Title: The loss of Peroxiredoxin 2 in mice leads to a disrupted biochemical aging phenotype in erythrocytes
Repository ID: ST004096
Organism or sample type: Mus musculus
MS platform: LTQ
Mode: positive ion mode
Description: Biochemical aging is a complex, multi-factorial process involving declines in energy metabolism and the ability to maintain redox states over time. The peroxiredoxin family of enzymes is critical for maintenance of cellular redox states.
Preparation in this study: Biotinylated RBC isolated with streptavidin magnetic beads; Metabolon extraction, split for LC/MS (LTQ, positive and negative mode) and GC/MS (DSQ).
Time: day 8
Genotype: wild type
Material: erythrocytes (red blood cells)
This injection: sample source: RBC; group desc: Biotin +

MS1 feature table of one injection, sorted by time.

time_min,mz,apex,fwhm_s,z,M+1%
5.00,519.4,1.5e4,8,-,-
5.00,622.3,1.4e4,1,-,-
5.00,486.1,1.2e4,3,-,-
5.00,573.4,1.0e4,4,-,-
5.01,465.0,6.5e4,2,1,44
5.01,805.7,5.2e4,2,-,-
5.01,311.2,5.1e4,2,-,-
5.01,447.3,4.0e4,2,-,-
5.01,448.2,3.6e4,3,-,-
5.01,469.3,3.4e4,2,-,-
5.01,320.2,2.6e4,7,-,-
5.01,371.5,2.1e4,3,-,-
5.01,676.3,2.0e4,4,-,-
5.01,476.4,1.7e4,6,-,-
5.01,518.5,1.6e4,10,-,-
5.01,637.4,1.5e4,2,-,-
5.01,511.0,1.2e4,4,-,-
5.01,471.3,1.2e4,3,-,-
5.01,718.3,1.1e4,3,-,-
5.02,561.4,5.1e4,2,-,-
5.02,464.2,4.3e4,2,-,-
5.02,242.2,3.0e4,7,-,-
5.02,517.4,2.8e4,2,-,-
5.02,463.3,2.6e4,4,-,-
5.02,513.3,1.4e4,3,-,-
5.02,856.3,1.1e4,9,-,-
5.02,672.7,1.1e4,3,-,-
5.02,432.0,6.9e4,1,-,-
5.02,342.2,2.6e4,3,-,-
5.03,345.3,3.2e4,4,-,-
5.03,483.7,2.6e4,2,-,-
5.03,458.3,1.9e4,4,-,-
5.03,358.2,1.9e4,3,-,-
5.03,146.2,1.8e4,13,-,-
5.03,457.3,1.0e4,4,-,-
5.04,253.2,7.8e4,2,-,-
5.04,247.3,7.2e4,2,-,-
5.04,374.3,2.2e4,6,-,-
5.04,338.4,2.0e4,3,-,-
5.04,647.2,1.6e4,5,-,-
5.04,684.9,1.6e4,4,-,-
5.04,646.4,1.3e4,6,-,-
5.04,642.4,1.1e4,4,-,-
5.05,316.3,6.1e4,3,-,-
5.05,690.3,5.3e4,2,1,44
5.05,317.4,2.8e4,7,-,-
5.05,326.3,6.5e4,2,-,-
5.05,372.4,6.3e4,2,-,-
5.05,693.5,3.8e4,2,1,43
5.05,644.3,3.6e4,2,1,43
5.05,562.5,2.6e4,3,-,-
5.05,636.0,1.9e4,4,-,-
5.05,688.3,1.9e4,5,-,-
5.05,714.7,1.9e4,3,-,-
5.05,468.3,1.5e4,4,-,-
5.05,535.5,1.4e4,4,-,-
5.05,627.6,1.2e4,4,-,-
5.05,596.0,1.2e4,5,-,-
5.05,626.9,1.0e4,6,-,-
5.06,605.4,6.4e4,2,1,41
5.06,600.3,5.8e4,2,1,41
5.06,556.2,4.7e4,3,1,35
5.06,412.5,3.2e4,3,-,-
5.06,686.3,3.0e4,2,1,56
5.06,662.6,2.9e4,2,-,-
5.06,479.3,1.7e4,4,-,-
5.06,590.2,1.6e4,2,-,-
5.06,467.8,1.5e4,8,-,-
5.06,485.2,1.2e4,4,-,-
5.06,582.8,1.2e4,5,-,-
5.07,214.2,4.0e4,3,-,-
5.07,384.3,3.6e4,2,-,-
5.07,405.3,1.6e4,6,-,-
5.07,537.4,1.4e4,2,-,-
5.07,635.2,1.3e4,3,-,-
5.07,575.6,1.3e4,4,-,-
5.07,659.2,1.2e4,6,-,-
5.07,486.3,1.1e4,2,-,-
5.07,237.2,7.2e4,3,-,-
5.07,806.1,5.0e4,3,-,-
5.07,413.3,3.3e4,5,-,-
5.07,804.4,3.1e4,2,-,-
5.07,809.3,2.8e4,3,-,-
5.07,312.2,2.5e4,6,-,-
5.07,649.7,2.5e4,2,-,-
5.07,726.3,2.0e4,2,-,-
5.07,702.0,1.8e4,3,-,-
5.07,495.2,1.7e4,4,-,-
5.07,713.5,1.6e4,6,-,-
5.07,665.6,1.2e4,2,-,-
5.07,683.8,1.1e4,10,-,-
5.07,674.6,1.0e4,4,-,-
5.08,286.0,6.8e4,3,-,-
5.08,834.4,4.2e4,5,-,-
5.08,287.1,3.4e4,6,-,-
5.08,449.6,2.5e4,3,-,-
5.08,238.1,2.1e4,4,-,-
5.08,604.2,1.9e4,4,-,-
5.08,708.6,1.9e4,3,-,-
5.08,481.3,1.4e4,4,-,-
